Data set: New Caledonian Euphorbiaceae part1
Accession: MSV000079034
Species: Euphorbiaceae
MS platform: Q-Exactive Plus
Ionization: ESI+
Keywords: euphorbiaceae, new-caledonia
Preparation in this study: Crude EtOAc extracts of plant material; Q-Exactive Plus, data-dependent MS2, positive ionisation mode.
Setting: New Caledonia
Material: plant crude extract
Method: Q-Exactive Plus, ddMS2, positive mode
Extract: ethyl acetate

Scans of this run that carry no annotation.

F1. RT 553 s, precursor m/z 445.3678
TALL (> 50 %):
57.0706 / 69.0705 / 71.0861 / 81.0704 / 83.0860 / 97.1016 / 139.0753 / 165.0910
MEDIUM (15–50 %):
55.0548 / 63.9705 / 85.1015 / 95.0859 / 107.0860 / 109.1015 / 111.1172 / 123.1170 / 137.0593 / 149.1325 / 151.0755 / 177.0909 / 197.0441 / 203.1063

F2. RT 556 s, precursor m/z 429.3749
TALL (> 50 %):
165.0913
MEDIUM (15–50 %):
57.0707 / 71.0863 / 163.1120
SHORT (≤ 15 %):
69.0706 / 81.0705 / 83.0862 / 85.1018 / 95.0861 / 109.1018 / 123.1171 / 137.0963 / 149.0964 / 164.0836 / 166.0949 / 175.1119 / 177.0915 / 187.1120 / 191.1070 / 205.1229 / 219.1387 / 311.2954

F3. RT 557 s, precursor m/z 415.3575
TALL (> 50 %):
151.0753
MEDIUM (15–50 %):
57.0706 / 177.0909 / 191.1065
SHORT (≤ 15 %):
69.0705 / 71.0861 / 81.0702 / 83.0860 / 85.1016 / 95.0858 / 109.1013 / 123.0806 / 135.0803 / 149.0960 / 150.0674 / 152.0784 / 161.0959 / 163.0750 / 163.1119 / 175.1113 / 187.1116 / 205.1221

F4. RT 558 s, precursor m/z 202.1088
TALL (> 50 %):
161.0821
MEDIUM (15–50 %):
120.0558
SHORT (≤ 15 %):
79.0293 / 93.0451 / 119.0607 / 121.0641 / 134.0710 / 145.1008 / 147.1169 / 159.1170 / 162.0863 / 175.0977 / 179.0924 / 202.1086

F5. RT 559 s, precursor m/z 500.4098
TALL (> 50 %):
95.0858 / 107.0856 / 109.1012 / 121.1015 / 189.1636 / 217.1586 / 405.3516
MEDIUM (15–50 %):
69.0703 / 81.0702 / 93.0700 / 119.0853 / 123.1167 / 133.1006 / 135.1166 / 145.1009 / 159.1168 / 173.1321 / 177.1634 / 191.1788 / 199.1485 / 217.1944 / 406.3524

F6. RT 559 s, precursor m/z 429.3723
TALL (> 50 %):
165.0910
MEDIUM (15–50 %):
57.0707
SHORT (≤ 15 %):
69.0705 / 71.0862 / 81.0704 / 83.0860 / 85.1015 / 95.0859 / 97.1015 / 109.1014 / 137.0963 / 149.0964 / 163.1115 / 164.0830 / 166.0938 / 175.1119 / 177.0912 / 177.1275 / 191.1064 / 205.1225 / 219.1382 / 311.2944

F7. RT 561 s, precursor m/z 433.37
TALL (> 50 %):
69.0705 / 167.0703
MEDIUM (15–50 %):
55.0550 / 57.0706 / 71.0862 / 83.0860 / 85.1017 / 97.1016 / 111.1172 / 151.0754 / 168.0737
SHORT (≤ 15 %):
63.9543 / 70.0738 / 81.0706 / 84.0893 / 95.0859 / 109.1015 / 124.0521 / 137.0598 / 139.0754 / 177.0911 / 191.1078

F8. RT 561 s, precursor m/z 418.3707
TALL (> 50 %):
150.0676 / 151.0752 / 152.0788
MEDIUM (15–50 %):
191.1066 / 192.1100
SHORT (≤ 15 %):
57.0706 / 64.0536 / 69.0705 / 71.0861 / 83.0860 / 85.1017 / 122.0729 / 138.0680 / 149.0961 / 150.0993 / 153.0796 / 163.0754 / 164.0787 / 177.0909 / 178.0944 / 193.1128 / 418.3716

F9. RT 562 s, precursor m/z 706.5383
TALL (> 50 %):
706.5361
MEDIUM (15–50 %):
63.9446
SHORT (≤ 15 %):
63.9483 / 113.9726 / 242.2056 / 339.0492 / 454.2565 / 509.1719 / 564.3969 / 671.0460

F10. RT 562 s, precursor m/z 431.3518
TALL (> 50 %):
167.0703
MEDIUM (15–50 %):
57.0706 / 69.0705 / 71.0862 / 83.0861 / 85.1016 / 97.1015 / 151.0753
SHORT (≤ 15 %):
55.0550 / 63.9029 / 81.0704 / 95.0860 / 109.1015 / 111.1172 / 165.0543 / 165.0913 / 177.0912 / 179.0706 / 189.0908 / 193.0863 / 203.1067 / 207.1019

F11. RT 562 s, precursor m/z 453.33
TALL (> 50 %):
187.0366
MEDIUM (15–50 %):
188.0433 / 308.8060 / 318.7911 / 336.8021 / 453.3339
SHORT (≤ 15 %):
95.0856 / 119.8931 / 169.0431 / 190.0865 / 208.8835 / 226.8957 / 285.8159 / 291.8073 / 309.8148 / 325.8080 / 326.8142

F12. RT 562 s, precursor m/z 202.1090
TALL (> 50 %):
161.0822
MEDIUM (15–50 %):
120.0559
SHORT (≤ 15 %):
79.0296 / 93.0451 / 119.0608 / 121.0639 / 134.0715 / 145.1016 / 159.1170 / 162.0868 / 179.0930 / 202.1090

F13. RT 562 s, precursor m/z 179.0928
TALL (> 50 %):
137.0823
MEDIUM (15–50 %):
56.0139 / 95.0608 / 179.0933
SHORT (≤ 15 %):
68.0500 / 97.0401 / 97.0764 / 110.0715 / 120.0558 / 122.0715 / 136.0871 / 138.1025 / 161.0822 / 162.1028

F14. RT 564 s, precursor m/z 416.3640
TALL (> 50 %):
151.0751
MEDIUM (15–50 %):
150.0674 / 191.1063
SHORT (≤ 15 %):
57.0705 / 69.0704 / 71.0860 / 85.1015 / 95.0857 / 122.0727 / 135.0801 / 149.0960 / 152.0789 / 163.0751 / 177.0908 / 178.0941 / 192.1097 / 205.1218 / 416.3640

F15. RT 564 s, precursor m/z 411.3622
TALL (> 50 %):
97.0650 / 109.0649
MEDIUM (15–50 %):
69.0704 / 83.0858 / 95.0859
SHORT (≤ 15 %):
55.0549 / 57.0705 / 81.0703 / 83.0495 / 93.0700 / 97.1013 / 107.0858 / 109.1012 / 121.1012 / 123.0805 / 123.1166 / 133.1009 / 135.1167 / 147.1166 / 159.1166 / 163.1477 / 411.3619

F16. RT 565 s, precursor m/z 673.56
TALL (> 50 %):
165.0908
MEDIUM (15–50 %):
181.1220
SHORT (≤ 15 %):
57.0704 / 69.0703 / 71.0859 / 81.0703 / 95.0860 / 97.1015 / 107.0855 / 109.1012 / 111.0443 / 125.0596 / 135.1165 / 145.1010 / 163.1113 / 166.0943 / 177.0904 / 182.1257 / 203.1066 / 205.1222 / 217.1225

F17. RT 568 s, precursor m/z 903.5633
TALL (> 50 %):
503.2436 / 537.2494 / 538.2565 / 565.2440
MEDIUM (15–50 %):
493.2603 / 504.2474 / 521.2546 / 539.2602 / 547.2330 / 566.2478
SHORT (≤ 15 %):
451.2137 / 465.2284 / 466.2344 / 477.2690 / 494.2675 / 522.2589 / 523.2325 / 548.2373 / 579.2595 / 581.2756 / 607.2548 / 625.2657

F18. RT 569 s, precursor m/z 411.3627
TALL (> 50 %):
121.0647
SHORT (≤ 15 %):
57.0705 / 69.0704 / 71.0860 / 81.0702 / 83.0858 / 85.1014 / 95.0857 / 97.0649 / 97.1014 / 109.0648 / 109.1012 / 111.1168 / 122.0681 / 123.1167 / 135.0801 / 135.1165 / 137.1321 / 147.0801 / 161.0958 / 173.0957 / 175.1111

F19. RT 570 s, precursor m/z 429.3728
TALL (> 50 %):
165.0910
MEDIUM (15–50 %):
57.0706
SHORT (≤ 15 %):
64.0024 / 69.0704 / 71.0861 / 81.0705 / 83.0860 / 85.1018 / 95.0859 / 109.1015 / 137.0960 / 149.0960 / 163.1117 / 164.0830 / 166.0945 / 175.1114 / 177.0911 / 191.1065 / 201.1268 / 205.1221 / 219.1379 / 311.2937

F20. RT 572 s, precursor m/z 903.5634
TALL (> 50 %):
503.2444 / 537.2499 / 538.2570 / 565.2446
MEDIUM (15–50 %):
504.2484 / 521.2552 / 539.2610 / 547.2349 / 566.2479
SHORT (≤ 15 %):
451.2121 / 465.2286 / 466.2340 / 491.2018 / 492.2061 / 493.2648 / 494.2670 / 522.2584 / 548.2388 / 579.2615 / 581.2770 / 607.2548 / 625.2661

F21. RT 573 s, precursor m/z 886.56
TALL (> 50 %):
531.2392 / 559.2338
MEDIUM (15–50 %):
485.2337 / 503.2441 / 515.2444 / 549.2495 / 591.2601
SHORT (≤ 15 %):
459.2169 / 475.2105 / 477.2235 / 486.2031 / 502.2358 / 513.2282 / 521.2596 / 536.2408 / 541.2238 / 547.2335 / 548.2404 / 550.2581 / 579.2610 / 607.2549 / 609.2707

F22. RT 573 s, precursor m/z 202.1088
TALL (> 50 %):
161.0822
MEDIUM (15–50 %):
120.0558
SHORT (≤ 15 %):
64.0509 / 68.0499 / 79.0298 / 93.0451 / 95.0607 / 119.0606 / 121.0637 / 134.0713 / 147.1170 / 159.1169 / 162.0869 / 175.0980 / 179.0926 / 202.1091

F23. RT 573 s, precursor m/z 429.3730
TALL (> 50 %):
165.0910
MEDIUM (15–50 %):
57.0706 / 71.0861 / 163.1117
SHORT (≤ 15 %):
63.9710 / 69.0705 / 81.0704 / 83.0860 / 85.1016 / 95.0859 / 109.1012 / 137.0956 / 149.0961 / 166.0944 / 175.1116 / 177.0910 / 187.1118 / 191.1066 / 201.1273 / 205.1223 / 219.1378 / 233.1532

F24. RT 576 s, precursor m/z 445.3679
TALL (> 50 %):
57.0706 / 69.0705 / 71.0861 / 81.0704 / 83.0860 / 95.0859 / 97.1015 / 137.0598 / 139.0752
MEDIUM (15–50 %):
55.0549 / 85.1017 / 93.0702 / 107.0859 / 109.1015 / 111.1172 / 149.0963 / 151.0753 / 165.0549 / 165.0912 / 177.0911 / 417.3710 / 445.3692

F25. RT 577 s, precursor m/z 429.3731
TALL (> 50 %):
165.0910
MEDIUM (15–50 %):
57.0706 / 163.1118
SHORT (≤ 15 %):
63.9696 / 69.0706 / 71.0861 / 81.0704 / 83.0860 / 85.1017 / 95.0860 / 109.1014 / 139.0753 / 149.0960 / 164.0833 / 166.0943 / 175.1118 / 177.0909 / 187.1115 / 191.1066 / 201.1275 / 205.1224 / 219.1383

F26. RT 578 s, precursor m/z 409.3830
TALL (> 50 %):
81.0703 / 95.0858 / 137.1324
MEDIUM (15–50 %):
107.0857 / 109.1013 / 121.1012 / 123.1169 / 135.1168 / 149.1323 / 163.1480
SHORT (≤ 15 %):
69.0704 / 83.0861 / 93.0704 / 97.1015 / 119.0856 / 133.1012 / 147.1168 / 161.1322 / 175.1479 / 189.1632 / 203.1793 / 217.1946

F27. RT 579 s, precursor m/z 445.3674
TALL (> 50 %):
57.0705 / 69.0704 / 71.0861 / 83.0860 / 95.0858 / 97.1015 / 137.0597 / 139.0752
MEDIUM (15–50 %):
55.0549 / 81.0703 / 85.1015 / 93.0702 / 107.0857 / 109.1014 / 111.1169 / 121.1013 / 135.1167 / 149.1326 / 151.0751 / 165.0544 / 165.0906 / 417.3716

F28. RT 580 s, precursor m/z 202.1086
TALL (> 50 %):
161.0820
SHORT (≤ 15 %):
79.0295 / 93.0451 / 111.0552 / 119.0605 / 120.0557 / 121.0633 / 133.1010 / 134.0714 / 145.1005 / 162.0881 / 175.0978 / 179.0927 / 202.1091

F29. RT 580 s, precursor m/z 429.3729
TALL (> 50 %):
165.0908
MEDIUM (15–50 %):
57.0705
SHORT (≤ 15 %):
63.9720 / 69.0704 / 71.0861 / 81.0703 / 83.0859 / 85.1015 / 95.0859 / 109.1013 / 149.0959 / 159.1163 / 163.1116 / 164.0830 / 166.0942 / 175.1116 / 177.0907 / 187.1113 / 191.1063 / 201.1271 / 205.1221 / 219.1375

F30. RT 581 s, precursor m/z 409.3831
TALL (> 50 %):
81.0704 / 95.0859 / 109.1014 / 137.1324
MEDIUM (15–50 %):
69.0705 / 107.0858 / 121.1013 / 123.1167 / 135.1167 / 149.1323 / 161.1321 / 163.1482
SHORT (≤ 15 %):
83.0860 / 93.0702 / 119.0857 / 133.1012 / 147.1165 / 175.1478 / 177.1641 / 189.1633 / 203.1797 / 217.1946

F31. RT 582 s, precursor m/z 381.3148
TALL (> 50 %):
163.1114
MEDIUM (15–50 %):
81.0703 / 95.0858 / 109.1012 / 123.1167 / 137.1324 / 161.0957 / 175.1115 / 189.1271 / 381.3141
SHORT (≤ 15 %):
93.0700 / 97.1013 / 107.0855 / 111.1169 / 121.1006 / 135.0802 / 149.1323 / 159.1165 / 163.1477 / 165.1269 / 203.1426 / 217.1575

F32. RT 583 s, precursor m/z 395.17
TALL (> 50 %):
98.0968 / 311.1173
MEDIUM (15–50 %):
182.1540
SHORT (≤ 15 %):
57.0706 / 69.0705 / 81.0703 / 95.0860 / 99.1001 / 109.1015 / 135.1177 / 147.1170 / 159.1168 / 312.1205

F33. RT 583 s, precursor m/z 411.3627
TALL (> 50 %):
81.0704 / 411.3622
MEDIUM (15–50 %):
57.0706 / 69.0705 / 71.0862 / 83.0860 / 85.1016 / 95.0860 / 97.0652 / 97.1016 / 107.0860 / 109.1014 / 121.1014 / 135.1169 / 149.1325 / 161.0961 / 163.1117 / 163.1479 / 175.1116 / 177.1638 / 275.2729
SHORT (≤ 15 %):
93.0703

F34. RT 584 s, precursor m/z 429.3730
TALL (> 50 %):
165.0909
MEDIUM (15–50 %):
57.0706
SHORT (≤ 15 %):
63.9691 / 69.0704 / 71.0861 / 81.0703 / 83.0859 / 85.1016 / 95.0860 / 109.1013 / 149.0960 / 163.1115 / 164.0830 / 166.0943 / 175.1118 / 177.0908 / 187.1111 / 191.1064 / 201.1271 / 205.1222 / 219.1379 / 311.2937

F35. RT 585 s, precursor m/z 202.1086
TALL (> 50 %):
161.0820
MEDIUM (15–50 %):
120.0557
SHORT (≤ 15 %):
68.0499 / 79.0296 / 93.0450 / 95.0605 / 119.0604 / 121.0645 / 134.0710 / 145.1010 / 162.0870 / 175.0977 / 179.0928 / 202.1084

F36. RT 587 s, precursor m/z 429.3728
TALL (> 50 %):
165.0910
MEDIUM (15–50 %):
57.0706 / 71.0861 / 163.1116 / 205.1225
SHORT (≤ 15 %):
63.9713 / 69.0705 / 81.0705 / 83.0860 / 85.1018 / 95.0861 / 109.1013 / 149.0961 / 164.0833 / 166.0939 / 175.1115 / 177.0913 / 187.1120 / 191.1065 / 201.1275 / 219.1385 / 311.2936

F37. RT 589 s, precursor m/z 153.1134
TALL (> 50 %):
112.0872 / 136.0868 / 153.1131
MEDIUM (15–50 %):
95.0607 / 111.0917
SHORT (≤ 15 %):
56.0499 / 58.0656 / 59.0611 / 68.0498 / 69.0451 / 70.0657 / 71.0611 / 83.0608 / 85.0763 / 97.0764 / 109.0766 / 110.0716 / 111.0802 / 122.0712 / 126.1024 / 135.0911 / 137.1068

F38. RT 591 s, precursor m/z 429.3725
TALL (> 50 %):
165.0909
MEDIUM (15–50 %):
57.0706
SHORT (≤ 15 %):
63.9683 / 69.0703 / 71.0861 / 81.0704 / 83.0860 / 85.1015 / 95.0860 / 97.1016 / 107.0856 / 109.1011 / 149.0962 / 163.1120 / 164.0833 / 166.0941 / 175.1117 / 177.0909 / 191.1069 / 205.1224 / 219.1383 / 311.2940

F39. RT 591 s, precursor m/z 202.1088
TALL (> 50 %):
161.0821
MEDIUM (15–50 %):
120.0558
SHORT (≤ 15 %):
68.0499 / 79.0296 / 93.0450 / 95.0607 / 119.0602 / 121.0639 / 134.0714 / 145.1005 / 162.0868 / 179.0925 / 202.1089

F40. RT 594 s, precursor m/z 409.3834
TALL (> 50 %):
81.0704 / 95.0859 / 109.1015
MEDIUM (15–50 %):
63.9606 / 63.9643 / 69.0704 / 83.0860 / 107.0859 / 119.0857 / 121.1012 / 123.1168 / 135.1169 / 137.1324 / 147.1166 / 149.1322 / 161.1322 / 163.1476 / 191.1795
SHORT (≤ 15 %):
67.0548 / 93.0702 / 203.1794 / 217.1952

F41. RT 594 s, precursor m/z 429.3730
TALL (> 50 %):
165.0909
MEDIUM (15–50 %):
57.0706 / 63.9703 / 95.0858 / 109.1015 / 177.0908
SHORT (≤ 15 %):
63.9740 / 69.0705 / 71.0861 / 81.0704 / 85.1016 / 107.0856 / 121.1010 / 149.0962 / 163.1115 / 164.0832 / 166.0947 / 175.1116 / 191.1064 / 205.1227 / 219.1377 / 311.2946

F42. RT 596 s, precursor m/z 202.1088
TALL (> 50 %):
161.0821
MEDIUM (15–50 %):
120.0559 / 202.1089
SHORT (≤ 15 %):
65.9413 / 79.0296 / 93.0452 / 95.0607 / 121.0636 / 134.0715 / 147.1172 / 162.0869 / 175.0981 / 179.0928

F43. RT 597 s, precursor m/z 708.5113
TALL (> 50 %):
495.2657
MEDIUM (15–50 %):
439.2030 / 496.2692
SHORT (≤ 15 %):
57.0706 / 383.1402 / 384.1434 / 440.2065 / 441.2107 / 497.2719 / 551.3278 / 552.3324

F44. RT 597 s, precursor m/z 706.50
TALL (> 50 %):
439.2030 / 495.2656
MEDIUM (15–50 %):
496.2694
SHORT (≤ 15 %):
57.0706 / 383.1398 / 440.2071 / 551.3282 / 552.3354

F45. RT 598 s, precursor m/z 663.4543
TALL (> 50 %):
439.2031 / 495.2656
MEDIUM (15–50 %):
383.1404 / 496.2693
SHORT (≤ 15 %):
57.0706 / 327.0777 / 384.1433 / 440.2065 / 551.3284

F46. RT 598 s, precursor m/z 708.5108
TALL (> 50 %):
439.2032 / 495.2659 / 496.2693
MEDIUM (15–50 %):
440.2066
SHORT (≤ 15 %):
57.0706 / 327.0766 / 383.1407 / 384.1431 / 441.2099 / 497.2724 / 551.3284 / 552.3322

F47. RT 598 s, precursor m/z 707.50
TALL (> 50 %):
439.2033 / 495.2659
MEDIUM (15–50 %):
496.2694
SHORT (≤ 15 %):
57.0706 / 383.1405 / 384.1435 / 440.2066 / 497.2729 / 551.3285 / 552.3317

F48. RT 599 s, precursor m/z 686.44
TALL (> 50 %):
686.4385
SHORT (≤ 15 %):
63.9961 / 64.0000

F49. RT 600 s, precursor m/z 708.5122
TALL (> 50 %):
439.2026 / 495.2653
MEDIUM (15–50 %):
496.2687
SHORT (≤ 15 %):
57.0701 / 383.1397 / 440.2063 / 497.2739 / 551.3276 / 552.3317

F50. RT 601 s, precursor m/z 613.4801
TALL (> 50 %):
56.0713 / 71.0858 / 79.0544 / 95.0857 / 105.0704 / 107.0853 / 133.0862 / 152.1659 / 245.1540 / 484.6826 / 527.9679
MEDIUM (15–50 %):
71.8956

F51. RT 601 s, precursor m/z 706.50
TALL (> 50 %):
495.2652
MEDIUM (15–50 %):
439.2026 / 496.2683
SHORT (≤ 15 %):
57.0706 / 383.1400 / 440.2070 / 551.3271 / 552.3331

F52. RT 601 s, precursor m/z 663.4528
TALL (> 50 %):
439.2029 / 495.2654
MEDIUM (15–50 %):
383.1402
SHORT (≤ 15 %):
57.0705 / 327.0777 / 384.1441 / 440.2060 / 496.2688 / 551.3262

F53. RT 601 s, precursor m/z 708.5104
TALL (> 50 %):
439.2027 / 495.2654 / 496.2688
MEDIUM (15–50 %):
440.2061
SHORT (≤ 15 %):
57.0701 / 63.9912 / 327.0765 / 383.1403 / 384.1441 / 441.2094 / 497.2714 / 551.3276 / 552.3315

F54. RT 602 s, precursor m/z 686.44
TALL (> 50 %):
686.4380
SHORT (≤ 15 %):
65.9602 / 65.9636 / 95.0859 / 109.1013 / 121.1007 / 158.0357 / 247.1293 / 291.1579 / 538.5500

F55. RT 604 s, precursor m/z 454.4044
TALL (> 50 %):
454.4034
MEDIUM (15–50 %):
83.0858
SHORT (≤ 15 %):
55.0548 / 57.0705 / 60.0449 / 64.0535 / 69.0703 / 70.0655 / 71.0860 / 81.0702 / 93.0700 / 95.0856 / 97.0648 / 97.1014 / 109.0649 / 109.1013 / 121.1010 / 154.1585 / 308.8070 / 318.7910 / 336.8013 / 436.3921

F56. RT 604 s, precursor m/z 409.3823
TALL (> 50 %):
81.0702 / 95.0857 / 109.1012 / 137.1321
MEDIUM (15–50 %):
69.0703 / 107.0857 / 121.1010 / 123.1167 / 133.1010 / 135.1165 / 147.1165 / 149.1322 / 161.1324 / 163.1480 / 203.1791 / 231.2103
SHORT (≤ 15 %):
83.0857 / 93.0701 / 111.1169 / 177.1633 / 191.1795 / 271.2408

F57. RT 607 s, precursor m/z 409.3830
TALL (> 50 %):
81.0704 / 95.0859 / 109.1014 / 137.1324
MEDIUM (15–50 %):
64.0539 / 69.0706 / 107.0857 / 121.1013 / 123.1170 / 135.1167 / 147.1165 / 149.1326 / 161.1323 / 163.1481 / 189.1632 / 191.1791 / 203.1798
SHORT (≤ 15 %):
83.0859 / 111.1173 / 133.1011 / 175.1481 / 409.3853

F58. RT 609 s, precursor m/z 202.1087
TALL (> 50 %):
161.0820
MEDIUM (15–50 %):
120.0557 / 202.1091
SHORT (≤ 15 %):
68.0501 / 79.0296 / 93.0451 / 95.0607 / 119.0605 / 121.0638 / 134.0709 / 145.1011 / 162.0876 / 175.0979 / 179.0923

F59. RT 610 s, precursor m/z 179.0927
TALL (> 50 %):
137.0821
MEDIUM (15–50 %):
56.0138 / 95.0606 / 97.0399 / 179.0929
SHORT (≤ 15 %):
56.0501 / 68.0499 / 96.0557 / 97.0762 / 105.0701 / 110.0716 / 111.0922 / 112.0868 / 120.0555 / 136.0869 / 137.1061 / 138.1021 / 139.0984 / 161.0826 / 161.1319 / 162.1022 / 163.0972

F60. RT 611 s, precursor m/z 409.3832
TALL (> 50 %):
95.0859 / 109.1014
MEDIUM (15–50 %):
69.0705 / 81.0704 / 107.0859 / 111.1172 / 121.1013 / 123.1170 / 135.1169 / 137.1326 / 147.1167 / 149.1324 / 161.1326 / 163.1479 / 191.1794 / 203.1796 / 205.1953
SHORT (≤ 15 %):
133.1015 / 175.1480 / 177.1633 / 217.1948 / 409.3849
